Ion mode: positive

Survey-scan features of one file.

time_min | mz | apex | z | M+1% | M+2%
18.27 | 256.889 | 1.8e1 | - | - | -
18.27 | 118.946 | 1.7e1 | - | - | -
18.27 | 289.894 | 1.1e1 | - | - | -
18.27 | 103.959 | 8.0e0 | - | - | -
18.28 | 272.893 | 6.1e0 | - | - | -
18.29 | 111.022 | 2.4e1 | - | - | -
18.30 | 257.888 | 6.4e0 | - | - | -
18.32 | 408.793 | 3.5e1 | - | - | -
18.32 | 131.936 | 6.1e0 | - | - | -
18.32 | 275.898 | 1.0e1 | - | - | -
18.32 | 153.951 | 1.0e1 | - | - | -
18.33 | 363.793 | 2.3e1 | - | - | -
18.33 | 415.763 | 6.1e0 | - | - | -
18.33 | 242.890 | 5.1e0 | - | - | -
18.34 | 149.955 | 1.5e1 | - | - | -
18.34 | 338.847 | 1.2e1 | - | - | -
18.34 | 107.960 | 7.9e0 | - | - | -
18.35 | 156.011 | 1.7e1 | - | - | -
18.35 | 101.966 | 5.8e0 | - | - | -
18.37 | 160.996 | 1.1e1 | - | - | -
18.38 | 111.021 | 1.8e1 | - | - | -
18.38 | 140.997 | 1.6e1 | - | - | -
18.38 | 100.933 | 1.2e1 | - | - | -
18.39 | 234.954 | 1.3e1 | - | - | -
18.40 | 201.013 | 2.4e1 | - | - | -
18.40 | 296.868 | 5.1e0 | - | - | -
18.41 | 193.925 | 2.7e1 | - | - | -
18.42 | 159.974 | 4.1e1 | - | - | -
18.42 | 151.955 | 1.0e1 | - | - | -
18.42 | 248.868 | 5.1e0 | - | - | -
18.43 | 481.725 | 5.1e0 | - | - | -
18.43 | 102.095 | 1.7e1 | - | - | -
18.43 | 146.941 | 1.6e1 | - | - | -
18.43 | 158.009 | 5.1e0 | - | - | -
18.43 | 102.950 | 5.1e0 | - | - | -
18.45 | 135.951 | 1.9e1 | - | - | -
18.45 | 156.967 | 6.1e0 | - | - | -
18.46 | 103.961 | 5.1e0 | - | - | -
18.47 | 156.975 | 1.0e1 | - | - | -
18.47 | 412.762 | 7.8e0 | - | - | -
18.47 | 480.726 | 5.1e0 | - | - | -
18.48 | 100.937 | 1.3e1 | - | - | -
18.49 | 101.966 | 6.2e0 | - | - | -
18.50 | 117.940 | 2.3e1 | - | - | -
18.50 | 105.963 | 6.9e0 | - | - | -
18.51 | 145.940 | 4.3e1 | - | - | -
18.51 | 135.947 | 2.0e1 | - | - | -
18.51 | 293.857 | 7.1e0 | - | - | -
18.52 | 241.889 | 1.4e1 | - | - | -
18.52 | 111.022 | 9.1e0 | - | - | -
18.54 | 107.073 | 9.1e0 | - | - | -
18.54 | 154.967 | 1.2e1 | - | - | -
18.54 | 202.019 | 1.1e1 | - | - | -
18.57 | 408.789 | 2.1e1 | - | - | -
18.57 | 470.809 | 5.1e0 | - | - | -
18.58 | 145.938 | 3.1e1 | - | - | -
18.58 | 117.935 | 2.5e1 | - | - | -
18.58 | 156.963 | 7.9e0 | - | - | -
18.59 | 144.959 | 1.1e1 | - | - | -
18.60 | 124.965 | 6.1e0 | - | - | -
18.61 | 142.968 | 4.2e1 | - | - | -
18.63 | 135.950 | 2.3e1 | - | - | -
18.63 | 184.992 | 1.2e1 | - | - | -
18.64 | 143.961 | 4.4e1 | - | - | -
18.64 | 235.877 | 1.0e1 | - | - | -
18.64 | 140.958 | 6.1e0 | - | - | -
18.65 | 246.866 | 2.4e1 | - | - | -
18.65 | 259.898 | 6.4e0 | - | - | -
18.66 | 156.973 | 7.1e0 | - | - | -
18.68 | 408.798 | 1.5e1 | - | - | -
18.69 | 117.938 | 3.2e1 | - | - | -
18.69 | 145.931 | 2.4e1 | - | - | -
18.69 | 102.948 | 9.1e0 | - | - | -
18.69 | 137.970 | 7.1e0 | - | - | -
18.69 | 126.969 | 5.1e0 | - | - | -
18.70 | 139.025 | 7.0e0 | - | - | -
18.70 | 260.890 | 6.1e0 | - | - | -
18.70 | 205.025 | 5.1e0 | - | - | -
18.70 | 138.973 | 5.1e0 | - | - | -
18.70 | 125.968 | 5.1e0 | - | - | -
18.70 | 142.964 | 4.0e1 | - | - | -
18.70 | 193.925 | 1.7e1 | - | - | -
18.70 | 114.961 | 1.3e1 | - | - | -
18.71 | 159.968 | 2.2e1 | - | - | -
18.71 | 276.906 | 9.1e0 | - | - | -
18.71 | 103.967 | 5.1e0 | - | - | -
18.72 | 143.964 | 4.0e1 | - | - | -
18.72 | 107.957 | 1.3e1 | - | - | -
18.72 | 262.869 | 1.1e1 | - | - | -
18.72 | 149.962 | 6.1e0 | - | - | -
18.72 | 107.072 | 5.8e0 | - | - | -
18.73 | 135.947 | 3.2e1 | - | - | -
18.75 | 159.974 | 2.4e1 | - | - | -
18.75 | 453.805 | 9.1e0 | - | - | -
18.76 | 100.932 | 1.8e1 | - | - | -
18.76 | 277.915 | 6.1e0 | - | - | -
18.76 | 177.999 | 5.1e0 | - | - | -
18.76 | 155.007 | 3.0e1 | - | - | -
18.76 | 296.878 | 6.1e0 | - | - | -
18.77 | 185.987 | 1.9e1 | - | - | -
18.77 | 140.963 | 9.1e0 | - | - | -
18.78 | 147.940 | 4.9e0 | - | - | -
18.80 | 201.011 | 1.7e1 | - | - | -
18.81 | 102.955 | 5.1e0 | - | - | -
18.81 | 258.892 | 2.2e1 | - | - | -
18.81 | 160.991 | 1.4e1 | - | - | -
18.82 | 101.968 | 5.8e0 | - | - | -
18.82 | 111.030 | 5.5e0 | - | - | -
18.83 | 408.793 | 1.3e1 | - | - | -
18.84 | 256.895 | 5.1e0 | - | - | -
18.86 | 414.747 | 1.0e1 | - | - | -
18.87 | 146.938 | 1.8e1 | - | - | -
18.87 | 156.009 | 8.1e0 | - | - | -
18.87 | 135.947 | 3.5e1 | - | - | -
18.87 | 139.970 | 3.2e1 | - | - | -
18.87 | 145.932 | 2.6e1 | - | - | -
18.87 | 258.894 | 2.1e1 | - | - | -
18.87 | 410.809 | 6.1e0 | - | - | -
18.90 | 102.095 | 1.5e1 | - | - | -
18.90 | 174.035 | 6.1e0 | - | - | -
18.91 | 155.010 | 2.1e1 | - | - | -
18.91 | 163.942 | 1.6e1 | - | - | -
18.92 | 186.962 | 2.2e1 | - | - | -
18.93 | 142.964 | 2.4e1 | - | - | -
18.93 | 100.934 | 1.6e1 | - | - | -
18.93 | 156.008 | 7.1e0 | - | - | -
18.93 | 112.962 | 5.1e0 | - | - | -
18.94 | 155.006 | 2.6e1 | - | - | -
18.96 | 128.954 | 3.2e1 | - | - | -
18.96 | 263.872 | 1.5e1 | - | - | -
18.97 | 145.928 | 3.5e1 | - | - | -
18.97 | 241.890 | 1.8e1 | - | - | -
18.98 | 146.941 | 1.8e1 | - | - | -
18.98 | 408.792 | 1.2e1 | - | - | -
18.98 | 101.969 | 8.1e0 | - | - | -
18.98 | 153.953 | 7.1e0 | - | - | -
18.99 | 128.958 | 2.7e1 | - | - | -
18.99 | 174.040 | 7.1e0 | - | - | -
19.00 | 159.976 | 2.4e1 | - | - | -
19.00 | 114.974 | 8.8e0 | - | - | -
19.01 | 142.967 | 3.7e1 | - | - | -
19.01 | 130.968 | 2.1e1 | - | - | -
19.01 | 297.075 | 4.7e0 | - | - | -
19.02 | 185.984 | 1.4e1 | - | - | -
19.03 | 143.961 | 3.8e1 | - | - | -
19.06 | 145.936 | 4.2e1 | - | - | -
19.07 | 117.939 | 3.7e1 | - | - | -
19.07 | 223.071 | 6.1e0 | - | - | -
19.08 | 414.745 | 6.1e0 | - | - | -
19.09 | 139.965 | 2.4e1 | - | - | -
19.09 | 149.956 | 5.1e0 | - | - | -
19.10 | 100.934 | 1.7e1 | - | - | -
19.11 | 163.948 | 1.7e1 | - | - | -
19.11 | 136.958 | 7.1e0 | - | - | -
19.12 | 156.013 | 9.8e0 | - | - | -
19.14 | 112.960 | 7.1e0 | - | - | -
19.16 | 140.961 | 8.1e0 | - | - | -
19.16 | 139.024 | 6.1e0 | - | - | -
19.17 | 159.974 | 1.2e1 | - | - | -
19.18 | 186.958 | 1.1e1 | - | - | -
19.18 | 247.862 | 4.9e0 | - | - | -
19.18 | 144.950 | 4.6e0 | - | - | -
19.19 | 143.965 | 3.4e1 | - | - | -
19.19 | 258.892 | 1.3e1 | - | - | -
19.20 | 102.093 | 1.6e1 | - | - | -
19.20 | 116.968 | 5.1e0 | - | - | -
19.21 | 128.035 | 5.9e0 | - | - | -
19.22 | 135.949 | 4.5e1 | - | - | -
19.23 | 107.955 | 1.3e1 | - | - | -
19.25 | 156.011 | 6.4e0 | - | - | -
19.25 | 262.873 | 1.2e1 | - | - | -
19.25 | 453.798 | 6.1e0 | - | - | -
19.26 | 186.962 | 1.8e1 | - | - | -
19.26 | 262.866 | 1.5e1 | - | - | -
19.28 | 145.934 | 2.8e1 | - | - | -
19.28 | 139.966 | 1.7e1 | - | - | -
19.28 | 107.069 | 5.1e0 | - | - | -
19.29 | 155.008 | 2.6e1 | - | - | -
19.29 | 140.999 | 5.1e0 | - | - | -
19.31 | 163.940 | 1.5e1 | - | - | -
19.31 | 185.991 | 1.4e1 | - | - | -
19.32 | 117.941 | 3.6e1 | - | - | -
19.32 | 241.888 | 1.2e1 | - | - | -
19.32 | 107.075 | 8.1e0 | - | - | -
19.34 | 258.894 | 1.2e1 | - | - | -
19.34 | 140.967 | 6.6e0 | - | - | -
19.36 | 453.783 | 7.1e0 | - | - | -
19.37 | 201.015 | 1.3e1 | - | - | -
19.37 | 146.942 | 1.2e1 | - | - | -
19.37 | 235.878 | 5.1e0 | - | - | -
19.38 | 130.965 | 1.9e1 | - | - | -
19.38 | 107.953 | 1.8e1 | - | - | -
19.39 | 145.927 | 2.0e1 | - | - | -
19.39 | 100.935 | 1.0e1 | - | - | -
19.42 | 160.994 | 1.7e1 | - | - | -
19.43 | 186.966 | 2.8e1 | - | - | -
19.43 | 111.028 | 6.1e0 | - | - | -
19.44 | 115.966 | 1.0e1 | - | - | -
19.44 | 101.970 | 6.5e0 | - | - | -
19.46 | 185.988 | 1.7e1 | - | - | -
